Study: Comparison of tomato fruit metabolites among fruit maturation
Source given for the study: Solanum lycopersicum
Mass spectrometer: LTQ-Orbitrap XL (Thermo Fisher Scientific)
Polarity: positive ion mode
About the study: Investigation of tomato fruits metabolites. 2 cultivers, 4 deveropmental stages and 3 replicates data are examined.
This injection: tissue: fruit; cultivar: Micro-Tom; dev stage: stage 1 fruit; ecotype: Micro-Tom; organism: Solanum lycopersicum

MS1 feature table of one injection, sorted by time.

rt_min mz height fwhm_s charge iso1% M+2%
10.55 163.035 5.5e4 15 - - -
10.55 808.360 4.1e4 10 - - -
10.57 774.282 1.5e5 10 1 31 -
10.57 355.088 1.2e5 9 - - -
10.57 419.073 1.0e5 27 1 22 -
10.57 559.124 4.1e4 29 - - -
10.57 291.174 3.2e4 11 - - -
10.57 390.139 3.1e4 13 - - -
10.62 1014.366 7.9e4 10 1 50 -
10.62 448.218 5.4e4 14 - - -
10.62 185.117 4.5e4 23 - - -
10.62 218.102 4.5e4 13 - - -
10.62 373.113 4.1e4 13 - - -
10.62 822.339 3.8e4 9 - - -
10.62 259.081 3.5e4 22 - - -
10.62 403.160 3.4e4 13 - - -
10.62 271.118 3.0e4 14 - - -
10.64 438.233 3.3e5 12 1 20 -
10.64 508.202 2.1e5 13 1 24 -
10.67 806.308 1.9e5 7 1 28 -
10.67 670.219 1.1e5 10 1 21 -
10.67 276.180 1.1e5 15 - - -
10.67 360.129 4.8e4 12 - - -
10.67 160.133 4.2e4 11 - - -
10.67 322.186 3.9e4 17 - - -
10.69 199.180 9.9e4 53 - - -
10.69 177.055 6.0e4 15 - - -
10.74 852.313 1.7e5 11 1 43 -
10.77 522.218 4.8e4 13 - - -
10.77 399.165 3.4e4 17 - - -
10.80 295.102 2.5e5 19 1 13 -
10.80 340.160 2.2e5 18 1 15 -
10.80 241.107 8.2e4 15 - - -
10.80 502.239 7.7e4 12 - - -
10.80 441.137 6.5e4 13 - - -
10.80 434.202 6.2e4 18 - - -
10.80 305.123 4.3e4 23 - - -
10.80 419.155 3.7e4 12 - - -
10.80 327.448 3.3e4 18 - - -
10.83 464.213 7.0e4 15 1 25 -
10.83 123.055 4.0e4 66 - - -
10.83 177.167 3.1e4 18 - - -
10.86 568.260 2.0e5 21 1 24 -
10.86 159.102 8.8e4 16 - - -
10.86 375.126 3.5e4 14 - - -
10.89 177.112 1.9e5 14 - - -
10.89 822.303 7.1e4 14 1 37 -
10.89 457.112 6.4e4 16 - - -
10.92 434.238 6.9e4 14 - - -
10.92 582.239 4.1e4 13 - - -
10.98 175.097 2.8e5 13 1 8 -
10.98 382.207 6.0e4 13 - - -
10.98 337.149 4.5e4 13 - - -
10.98 359.131 3.9e4 11 - - -
11.01 199.182 7.2e4 21 - - -
11.04 157.086 8.5e4 27 - - -
11.04 549.254 5.1e4 15 1 29 -
11.04 235.185 4.9e4 30 - - -
11.04 387.201 3.5e4 13 - - -
11.07 380.191 5.2e4 22 - - -
11.07 450.270 3.4e4 24 - - -
11.10 374.145 2.6e5 13 1 17 -
11.13 441.175 4.0e4 11 - - -
11.13 420.259 3.9e4 52 - - -
11.13 364.197 3.4e4 11 - - -
11.17 141.959 1.5e5 354 - - -
11.17 387.128 6.4e4 12 - - -
11.17 282.097 5.8e4 15 - - -
11.17 207.065 4.9e4 15 - - -
11.17 432.186 4.0e4 13 - - -
11.17 230.175 3.4e4 13 - - -
11.17 158.961 3.0e4 241 - - -
11.20 502.239 2.0e5 12 1 21 -
11.20 394.243 8.6e4 14 - - -
11.20 406.243 4.4e4 23 - - -
11.23 232.191 3.8e4 12 - - -
11.26 276.217 1.9e5 11 1 15 -
11.29 440.176 4.1e4 15 - - -
11.33 201.008 2.0e5 288 1 9 -
11.33 464.212 1.7e5 13 1 22 -
11.33 277.166 1.1e5 12 1 15 -
11.33 456.135 5.9e4 13 - - -
11.36 626.229 5.0e4 13 - - -
11.38 445.182 2.4e5 13 1 20 -
11.38 548.197 3.4e4 17 - - -
11.42 276.180 1.3e5 14 1 15 -
11.42 177.164 1.0e5 12 - - -
11.42 177.170 8.5e4 4 - - -
11.42 177.666 7.8e4 14 - - -
11.42 353.319 4.7e4 12 - - -
11.42 235.175 4.2e4 16 - - -
11.42 327.465 4.0e4 11 - - -
11.42 168.658 3.9e4 8 - - -
11.42 353.339 3.0e4 9 - - -
11.44 279.243 6.9e4 15 - - -
11.44 133.101 5.2e4 12 - - -
11.44 597.181 5.2e4 14 1 24 -
11.44 327.459 4.1e4 16 - - -
11.46 129.139 2.8e5 15 1 6 -
11.46 407.155 1.6e5 12 1 21 -
11.46 112.112 7.3e4 14 - - -
11.46 379.100 4.9e4 17 - - -
11.46 279.170 3.7e4 12 - - -
11.46 169.153 3.6e4 15 - - -
11.46 556.148 3.1e4 12 - - -
11.49 374.145 2.6e5 15 1 18 -
11.49 160.643 1.6e5 15 2 15 -
11.49 199.185 5.3e4 14 - - -
11.49 652.273 3.0e4 12 - - -
11.51 442.192 1.7e5 14 1 22 -
11.51 822.303 1.6e5 11 1 47 12
11.51 367.196 1.1e5 10 - - -
11.51 187.133 1.0e5 10 - - -
11.51 354.325 6.3e4 14 - - -
11.51 371.254 5.3e4 10 2 48 -
11.51 210.076 3.8e4 18 - - -
11.51 109.065 3.8e4 25 - - -
11.51 118.447 3.7e4 15 - - -
11.51 205.143 3.3e4 10 - - -
11.51 189.737 3.1e4 27 - - -
11.51 189.751 3.1e4 30 - - -
11.53 389.155 8.9e4 13 - - -
11.53 394.243 8.1e4 12 1 19 -
11.53 384.223 4.2e4 11 - - -
11.53 442.092 3.6e4 25 - - -
11.58 327.480 3.5e4 17 - - -
11.61 178.677 1.3e5 7 - - -
11.63 353.171 1.9e5 11 - - -
11.63 422.202 4.2e4 15 - - -
11.63 163.075 3.6e4 12 - - -
11.63 442.228 3.2e4 9 - - -
11.66 274.201 1.9e5 14 1 15 -
11.66 161.149 1.5e5 13 2 19 -
11.66 432.259 1.1e5 17 1 25 -
11.66 199.180 8.5e4 67 - - -
11.66 235.184 7.2e4 10 - - -
11.66 506.187 6.6e4 12 - - -
11.66 905.256 5.9e4 13 1 53 -
11.66 235.177 4.7e4 16 - - -
11.66 376.046 3.8e4 6 - - -
11.66 378.043 3.4e4 17 - - -
11.66 294.191 3.4e4 87 - - -
11.68 193.071 5.8e4 15 - - -
11.68 449.040 3.9e4 10 - - -
11.71 307.165 2.2e5 13 1 19 -
11.71 369.191 1.4e5 13 1 25 -
11.71 411.162 7.1e4 25 - - -
11.71 160.643 4.8e4 18 - - -
11.71 295.102 4.7e4 12 - - -
11.71 443.100 4.2e4 22 - - -
11.71 327.468 3.9e4 22 - - -
11.74 544.202 5.9e4 12 - - -
11.74 191.107 4.0e4 25 - - -
11.74 251.149 3.6e4 12 - - -
11.74 769.409 3.1e4 12 - - -
11.77 434.238 1.2e5 22 - - -
11.80 213.112 4.4e4 44 - - -
11.80 404.191 3.8e4 8 - - -
11.80 392.191 3.1e4 10 - - -
11.82 354.176 4.6e4 13 - - -
11.85 556.239 1.8e5 13 1 30 -
11.85 340.160 1.2e5 17 1 17 -
11.85 341.138 8.1e4 12 1 25 -
11.85 427.157 3.3e4 12 - - -
11.85 521.202 3.0e4 12 - - -
11.88 160.141 1.7e5 19 - - -
11.88 169.156 1.7e5 22 - - -
11.88 246.170 5.6e4 55 - - -
11.88 376.030 3.1e4 13 - - -
11.91 474.260 1.3e5 10 1 23 -
11.91 199.182 5.7e4 22 - - -
11.91 436.342 5.4e4 302 - - -
11.91 113.964 4.6e4 110 - - -
11.91 137.096 3.8e4 669 - - -
11.91 149.023 3.1e4 411 - - -
11.91 416.373 3.0e4 114 - - -
11.91 266.123 3.0e4 17 - - -
11.93 189.127 2.8e5 12 1 13 -
11.93 382.207 1.2e5 12 1 23 -
11.93 185.117 4.5e4 21 - - -
11.93 392.264 4.1e4 51 - - -
11.93 402.249 3.5e4 33 - - -
11.93 189.746 3.2e4 22 - - -
11.93 123.117 3.2e4 17 - - -
11.93 577.625 3.2e4 19 - - -
11.96 232.191 2.7e5 12 1 15 -
12.02 276.217 1.5e5 24 1 15 -
12.02 440.148 8.8e4 10 1 17 -
12.02 327.486 3.7e4 21 - - -
12.02 577.771 3.1e4 24 - - -
12.05 487.192 1.1e5 11 1 27 -
12.05 437.202 1.1e5 11 - - -
12.05 388.254 6.7e4 14 - - -
12.05 454.228 6.3e4 11 - - -
12.05 325.139 5.9e4 11 - - -
12.05 504.219 5.7e4 11 - - -
12.08 155.003 4.8e4 188 - - -
12.08 419.191 4.2e4 12 - - -
12.14 444.165 1.6e5 13 1 30 -
12.14 462.176 1.5e5 13 1 21 54
12.14 852.313 5.0e4 9 - - -
12.14 327.493 3.8e4 12 - - -
12.17 387.128 2.1e5 13 1 17 -
12.17 626.229 1.9e5 13 1 28 -
12.17 207.065 1.2e5 15 - - -
12.17 457.155 5.5e4 11 - - -
12.17 596.255 3.8e4 11 - - -
12.20 404.155 1.4e5 17 1 25 -
12.20 406.243 8.3e4 13 - - -
12.20 209.154 7.4e4 11 - - -
12.20 230.175 7.2e4 13 - - -
12.23 400.218 7.2e4 13 - - -
12.23 806.308 6.5e4 11 - - -
12.23 356.192 5.5e4 11 - - -
12.23 524.234 4.0e4 11 - - -
12.23 227.164 3.2e4 15 - - -
12.26 337.187 9.9e4 11 - - -
12.26 584.255 5.4e4 11 - - -
12.26 320.243 5.0e4 13 - - -
12.26 327.476 3.5e4 19 - - -
12.30 177.034 6.0e4 357 - - -
12.30 199.187 4.3e4 17 - - -
12.33 480.171 5.5e4 12 - - -
12.33 348.202 4.3e4 322 - - -
12.36 339.107 4.0e4 13 - - -
12.36 357.118 3.8e4 15 - - -
12.36 269.175 3.5e4 89 - - -
12.39 523.202 4.5e4 11 - - -
12.42 361.149 1.2e5 11 1 17 -
12.42 638.229 6.8e4 13 1 29 -
12.42 420.186 6.6e4 15 - - -
12.46 264.147 1.2e5 14 2 33 -
12.46 235.174 4.6e4 13 - - -
12.48 229.143 3.1e5 23 - - -
12.48 274.201 1.1e5 14 1 13 -
12.48 211.133 1.1e5 28 1 13 -
12.48 507.171 3.2e4 10 - - -
12.51 675.782 6.3e4 10 2 57 -
12.51 635.248 4.5e4 12 - - -
12.51 889.261 3.5e4 10 1 42 -
12.54 177.055 5.2e4 25 - - -
12.54 308.173 4.0e4 12 1 34 -
12.60 628.245 7.2e4 12 1 29 -
12.63 384.223 1.7e5 12 1 19 -
12.63 336.155 1.3e5 10 - - -
12.63 427.145 1.1e5 12 1 18 -
12.63 205.143 9.0e4 10 - - -
12.63 382.207 8.4e4 14 1 20 -
12.63 601.174 5.4e4 10 - - -
12.63 199.183 5.2e4 41 - - -
12.63 367.196 5.1e4 12 - - -
12.63 582.276 4.0e4 19 - - -
12.63 445.134 3.7e4 12 - - -
12.63 671.303 3.6e4 10 - - -
12.63 309.154 3.5e4 10 - - -
12.63 172.153 3.5e4 206 - - -
12.65 373.113 8.0e4 16 1 24 -
12.65 390.139 7.9e4 12 - - -
12.65 391.196 7.5e4 23 - - -
12.65 436.254 4.4e4 28 - - -
12.65 265.092 4.3e4 12 - - -
12.65 326.181 4.0e4 14 - - -
12.65 203.128 3.9e4 12 - - -
12.65 230.147 3.6e4 21 - - -
12.68 302.160 3.1e4 12 - - -
12.71 291.180 3.8e4 16 - - -
12.71 327.490 3.5e4 31 - - -
12.77 259.081 7.6e4 14 - - -
12.77 501.069 5.2e4 16 - - -
12.77 500.061 4.8e4 12 - - -
12.77 115.039 4.6e4 23 - - -
12.77 391.139 4.2e4 12 - - -
12.77 484.200 4.1e4 12 - - -
12.77 464.156 3.6e4 12 - - -
12.77 464.227 3.0e4 9 - - -
12.80 447.150 2.8e5 12 1 20 -
12.80 469.131 2.4e5 14 1 23 -
12.80 315.107 1.6e5 12 1 14 -
12.80 442.192 1.5e5 12 1 16 -
12.80 910.319 1.5e5 11 1 43 -
12.80 1055.423 8.3e4 11 1 69 -
12.80 531.102 5.8e4 12 - - -
12.80 241.071 4.5e4 11 - - -
12.80 485.105 4.2e4 12 - - -
12.80 407.155 3.8e4 14 - - -
12.80 702.297 3.5e4 11 - - -
12.83 219.149 1.6e5 13 1 12 -
12.83 337.176 7.4e4 12 - - -
12.83 243.052 6.5e4 9 - - -
12.83 464.163 5.3e4 12 - - -
12.83 464.192 3.7e4 14 - - -
12.83 231.123 3.4e4 103 - - -
12.83 251.038 3.2e4 12 - - -
12.86 252.087 9.1e4 16 - - -
12.89 542.244 6.0e4 11 - - -
12.92 525.218 9.0e4 11 1 30 -
12.92 437.202 5.5e4 15 - - -
12.92 419.191 4.5e4 17 - - -
12.92 363.165 4.2e4 11 - - -
12.92 692.346 4.2e4 11 - - -
12.92 327.494 3.9e4 15 - - -
12.92 459.129 3.1e4 9 - - -
12.95 675.320 1.9e5 11 1 28 -
12.95 153.127 5.9e4 22 - - -
12.95 235.176 4.9e4 13 - - -
12.95 278.160 3.9e4 341 - - -
12.98 462.176 7.9e4 13 - - -
12.98 428.191 5.6e4 9 - - -
12.98 444.165 3.7e4 11 - - -
12.98 188.128 3.4e4 15 - - -
13.01 235.184 6.1e4 32 - - -
13.01 464.212 3.9e4 9 - - -
13.05 391.196 6.7e4 11 - - -
13.08 364.233 5.9e4 366 - - -
13.08 462.233 4.1e4 15 - - -
13.11 339.107 2.2e5 15 1 17 -
13.11 548.234 1.4e5 11 1 27 -
13.11 369.118 1.4e5 13 1 18 -
13.11 207.065 9.9e4 13 - - -
13.11 540.229 6.1e4 13 - - -
13.11 235.176 5.5e4 62 - - -
13.11 147.044 5.1e4 13 - - -
13.11 513.197 3.8e4 11 - - -
13.14 387.128 1.6e5 13 - - -
13.17 336.202 4.2e4 307 - - -
13.17 427.378 4.1e4 362 - - -
13.20 626.229 3.6e4 23 - - -
13.23 352.160 2.1e5 15 1 17 -
13.26 337.187 3.0e5 11 1 16 -
13.26 290.196 6.9e4 88 - - -
13.26 452.249 6.7e4 13 1 27 -
13.26 387.165 4.3e4 13 - - -
13.26 327.480 3.1e4 10 - - -
13.29 199.182 7.5e4 30 - - -
13.29 207.102 6.6e4 13 - - -
13.29 404.191 5.3e4 13 - - -
13.29 225.112 4.1e4 19 - - -
13.29 475.211 3.8e4 15 - - -
13.33 235.177 7.4e4 23 - - -
13.33 362.217 6.0e4 420 - - -
13.33 374.145 4.9e4 13 - - -
13.33 652.281 4.3e4 12 - - -
13.33 172.133 4.3e4 27 - - -
13.33 357.118 4.1e4 25 - - -
13.33 404.155 3.6e4 34 - - -
13.33 102.093 3.6e4 12 - - -
13.33 376.030 3.3e4 38 - - -
13.36 492.186 3.0e5 12 1 21 -
13.36 474.176 3.0e5 10 1 23 -
13.36 235.186 4.6e4 40 - - -
13.36 348.238 3.1e4 245 - - -
13.39 432.280 7.7e4 15 - - -
13.49 542.244 3.5e4 11 - - -
13.52 476.285 3.8e4 28 - - -
13.55 492.207 1.4e5 13 1 21 -
13.58 757.219 1.4e5 9 1 28 -
13.61 327.492 4.0e4 37 - - -
13.64 434.202 6.6e4 11 - - -
13.64 352.160 4.7e4 18 - - -
13.64 628.245 4.5e4 11 - - -
13.64 404.155 4.0e4 11 - - -
13.64 392.228 4.0e4 364 - - -
13.68 465.280 5.0e4 16 - - -
13.68 364.197 4.8e4 15 - - -
13.70 204.087 2.2e5 11 - - -
13.70 582.276 9.6e4 24 1 36 -
13.70 161.044 8.3e4 11 - - -
13.70 385.092 8.1e4 7 - - -
13.70 382.029 8.1e4 673 1 17 -
13.70 104.071 7.9e4 9 - - -
13.70 248.113 7.4e4 11 - - -
13.70 254.102 7.0e4 13 - - -
13.70 251.034 6.5e4 22 - - -
13.70 325.113 6.3e4 7 - - -
13.70 223.118 6.2e4 11 - - -
13.70 414.045 6.2e4 9 - - -
13.70 128.071 6.1e4 18 - - -
13.70 378.043 3.9e4 22 - - -
13.70 216.123 3.9e4 11 - - -
13.70 238.071 3.9e4 13 - - -
13.73 258.170 2.7e5 20 1 17 -
13.73 240.159 1.7e5 20 - - -
13.73 199.180 8.6e4 64 - - -
13.73 200.044 5.0e4 7 - - -
13.73 327.496 4.8e4 16 - - -
13.73 125.023 4.7e4 9 - - -
13.73 378.045 3.6e4 13 - - -
13.73 236.092 3.0e4 9 - - -
13.79 459.216 7.7e4 9 1 16 -
13.79 406.134 4.2e4 15 - - -
13.82 232.191 2.9e5 11 1 10 -
13.85 437.202 2.0e5 13 1 18 -
13.85 419.191 1.7e5 11 1 22 -
13.85 153.127 1.4e5 15 - - -
13.85 490.192 1.2e5 13 1 19 -
13.85 454.228 5.7e4 11 - - -
13.85 627.156 5.0e4 11 - - -
13.85 401.181 4.0e4 11 - - -
13.88 125.986 7.6e4 219 - - -
13.92 182.985 1.4e5 359 - - -
